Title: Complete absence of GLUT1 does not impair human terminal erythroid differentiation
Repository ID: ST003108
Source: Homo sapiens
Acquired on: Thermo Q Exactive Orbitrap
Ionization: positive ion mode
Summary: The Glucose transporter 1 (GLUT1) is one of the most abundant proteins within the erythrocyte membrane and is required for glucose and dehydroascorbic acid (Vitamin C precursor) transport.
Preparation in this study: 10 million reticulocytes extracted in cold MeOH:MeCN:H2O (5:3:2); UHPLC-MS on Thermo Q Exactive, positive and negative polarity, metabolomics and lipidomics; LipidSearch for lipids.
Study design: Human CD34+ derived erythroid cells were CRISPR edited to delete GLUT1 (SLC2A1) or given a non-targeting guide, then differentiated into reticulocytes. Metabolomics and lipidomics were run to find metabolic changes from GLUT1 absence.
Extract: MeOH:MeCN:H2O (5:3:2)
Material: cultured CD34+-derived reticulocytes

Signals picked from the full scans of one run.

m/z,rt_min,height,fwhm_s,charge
691.5087,2.55,1.3e4,23,-
574.3103,2.55,1.1e4,3,-
783.5159,2.55,1.1e4,12,-
816.6456,2.55,8.5e3,29,-
823.6381,2.55,6.4e3,26,-
736.4902,2.55,6.2e3,3,-
135.1168,2.55,5.5e3,4,-
99.0557,2.56,2.2e5,3,-
72.0690,2.56,1.8e5,3,-
85.0767,2.56,1.4e5,3,-
454.2920,2.56,1.1e5,4,1
123.0792,2.56,8.2e4,4,-
82.0532,2.56,5.2e4,4,-
98.0717,2.56,4.9e4,3,-
87.0923,2.56,4.5e4,3,-
97.0765,2.56,3.5e4,3,-
95.0609,2.56,3.3e4,3,-
775.5409,2.56,3.2e4,41,-
476.2740,2.56,2.9e4,4,-
68.0503,2.56,2.6e4,5,-
731.6037,2.56,1.3e4,29,-
411.0931,2.56,8.3e3,20,-
798.5615,2.56,7.6e3,8,-
498.2557,2.56,6.4e3,3,-
102.0747,2.56,6.4e3,3,-
172.1523,2.56,6.2e3,5,-
73.0292,2.56,4.9e3,5,-
319.2838,2.57,6.1e4,5,-
344.2885,2.57,1.7e4,38,-
831.5660,2.57,8.2e3,20,-
297.2395,2.58,1.2e5,3,1
275.2577,2.58,5.6e4,2,-
352.3204,2.58,4.2e4,3,-
374.3023,2.58,3.2e4,3,-
771.5658,2.58,9.4e3,30,-
836.6033,2.58,6.5e3,3,-
140.9511,2.58,6.3e3,11,-
766.5703,2.58,5.6e3,10,-
200.9721,2.59,1.3e4,42,-
578.3444,2.59,9.9e3,4,-
774.5986,2.59,9.9e3,32,-
356.2938,2.59,7.3e3,10,-
814.6252,2.59,6.9e3,28,-
780.5836,2.59,6.0e3,3,-
73.0656,2.60,7.6e4,3,-
702.5346,2.60,1.8e4,6,-
264.1253,2.60,1.7e4,4,-
585.2463,2.60,1.4e4,3,-
153.0770,2.60,1.1e4,82,-
825.4805,2.60,1.1e4,22,-
427.2448,2.60,9.9e3,3,-
562.2563,2.60,7.9e3,2,-
70.0489,2.60,5.8e3,6,-
343.2853,2.61,1.6e5,37,2
140.0817,2.61,1.4e5,6,-
753.5606,2.61,1.0e5,39,-
179.0925,2.61,9.4e4,5,-
122.0714,2.61,6.3e4,5,-
126.1027,2.61,6.2e4,5,-
774.5372,2.61,6.0e4,36,-
453.3179,2.61,6.0e4,3,-
658.5088,2.61,4.3e4,3,1
87.0923,2.61,4.3e4,2,-
480.3078,2.61,3.3e4,5,1
812.5147,2.61,2.8e4,15,1
690.5056,2.61,2.7e4,20,-
382.2711,2.61,1.9e4,17,-
300.2892,2.61,1.8e4,2,-
155.1289,2.61,1.8e4,7,-
383.3301,2.61,1.7e4,6,-
663.4653,2.61,1.3e4,4,-
469.2922,2.61,1.3e4,2,-
613.1815,2.61,1.3e4,12,-
311.1260,2.61,1.3e4,6,-
96.9223,2.61,1.2e4,30,-
572.3338,2.61,1.1e4,3,-
352.2905,2.61,1.1e4,20,-
712.4876,2.61,1.0e4,16,-
797.5212,2.61,9.0e3,14,-
137.9641,2.61,7.6e3,29,-
720.5428,2.61,6.3e3,6,-
249.9149,2.61,6.0e3,14,-
536.1644,2.61,5.8e3,7,-
790.5343,2.62,1.0e5,22,1
614.4828,2.62,7.3e4,4,1
493.3305,2.62,3.9e4,2,-
538.3883,2.62,2.3e4,2,-
619.4381,2.62,2.3e4,4,-
515.3127,2.62,2.1e4,2,-
773.6230,2.62,1.0e4,44,-
224.9877,2.62,1.0e4,43,-
383.2757,2.62,9.9e3,3,-
325.2708,2.62,7.9e3,2,-
301.1406,2.62,6.8e3,10,-
257.1355,2.62,6.4e3,4,-
110.5221,2.63,2.4e4,11,-
227.1250,2.63,6.7e3,6,-
835.6003,2.63,6.5e3,7,-
570.4567,2.64,1.1e5,3,1
575.4120,2.64,3.0e4,4,1
390.3126,2.64,2.9e4,3,-
162.9068,2.64,2.9e4,42,-
412.2946,2.64,1.8e4,2,-
746.5609,2.64,1.8e4,8,-
814.5283,2.64,8.6e3,20,-
157.0834,2.64,7.1e3,12,-
100.0636,2.64,2.3e5,5,-
85.0767,2.64,1.9e5,3,-
99.0558,2.64,1.9e5,4,-
526.4306,2.64,1.9e5,3,1
72.0690,2.64,1.5e5,5,-
610.1832,2.64,8.5e4,12,1
123.0792,2.64,5.5e4,5,-
87.0923,2.64,5.4e4,3,-
531.3861,2.64,5.2e4,4,1
326.3048,2.64,4.3e4,2,-
82.0532,2.64,4.3e4,5,-
128.1183,2.64,2.8e4,5,-
510.4358,2.64,2.5e4,4,1
96.0561,2.64,2.3e4,5,-
184.8887,2.64,1.7e4,24,-
112.0508,2.64,1.6e4,5,-
544.3391,2.64,1.1e4,4,-
96.0687,2.64,1.0e4,4,-
554.4616,2.64,9.5e3,2,-
218.9195,2.64,9.3e3,13,-
90.0556,2.64,8.4e3,36,-
711.5402,2.64,7.6e3,19,-
180.0960,2.64,7.5e3,4,-
84.0451,2.64,6.8e3,4,-
487.3598,2.65,1.2e5,4,1
239.1485,2.65,1.8e4,4,-
465.3783,2.65,1.3e4,3,-
77.9995,2.65,9.6e3,40,-
115.5739,2.65,7.0e3,6,-
283.1745,2.65,5.4e3,2,-
377.3255,2.66,1.2e5,4,1
422.3832,2.66,8.1e4,4,1
195.1225,2.66,6.7e4,4,-
421.3516,2.66,2.2e4,4,-
178.9904,2.66,2.1e4,41,-
520.3388,2.66,1.2e4,6,-
818.5646,2.66,9.0e3,10,-
151.0963,2.67,1.2e5,4,1
425.2866,2.67,2.2e4,2,-
164.1433,2.67,6.8e3,12,-
171.1378,2.67,6.5e3,3,-
130.5333,2.67,6.3e3,9,-
311.2551,2.68,1.1e5,5,1
439.3817,2.68,8.0e4,4,1
378.3571,2.68,7.2e4,4,1
466.4097,2.68,4.3e4,4,1
110.5220,2.68,2.7e4,5,-
334.3308,2.68,2.6e4,4,-
532.3390,2.68,2.0e4,4,-
308.0251,2.68,1.6e4,2,-
415.2816,2.68,9.5e3,2,-
459.3077,2.68,7.6e3,3,-
800.6477,2.68,6.5e3,8,-
537.1486,2.69,2.4e5,2,1
355.0693,2.69,1.8e5,2,1
575.1043,2.69,1.6e5,2,1
519.1382,2.69,1.2e5,2,1
297.0820,2.69,8.0e4,3,-
248.0585,2.69,4.5e4,2,-
281.0512,2.69,4.4e4,3,-
224.0626,2.69,4.1e4,3,-
445.1192,2.69,3.6e4,3,-
182.9617,2.69,3.6e4,45,-
149.0448,2.69,3.0e4,3,-
315.0924,2.69,2.4e4,2,-
190.0712,2.69,2.2e4,3,-
580.3600,2.69,1.9e4,3,-
375.0937,2.69,1.6e4,2,-
298.0815,2.69,1.3e4,5,-
636.4577,2.69,8.6e3,18,-
749.6227,2.69,7.9e3,26,-
411.7395,2.69,7.8e3,17,-
433.2976,2.69,7.3e3,7,-
146.1174,2.69,5.3e3,7,-
350.3259,2.69,1.3e5,4,1
333.2993,2.69,7.1e4,4,1
107.0706,2.70,2.3e4,4,-
438.2971,2.70,2.0e4,5,-
289.2731,2.70,1.7e4,7,-
111.5219,2.70,8.5e3,20,-
306.2996,2.70,8.2e3,3,-
371.3154,2.70,6.4e3,11,-
132.0767,2.70,6.1e3,9,-
85.0767,2.71,1.0e5,3,-
369.2606,2.71,1.5e4,2,-
364.3050,2.71,1.2e4,2,-
150.1025,2.71,1.0e4,5,-
340.3569,2.72,3.2e4,4,1
368.4245,2.72,1.5e4,13,-
778.5341,2.72,6.8e3,7,-
383.3299,2.72,6.8e3,3,-
798.5616,2.72,6.4e3,3,-
784.4850,2.73,4.7e4,15,1
689.5580,2.73,2.9e4,30,-
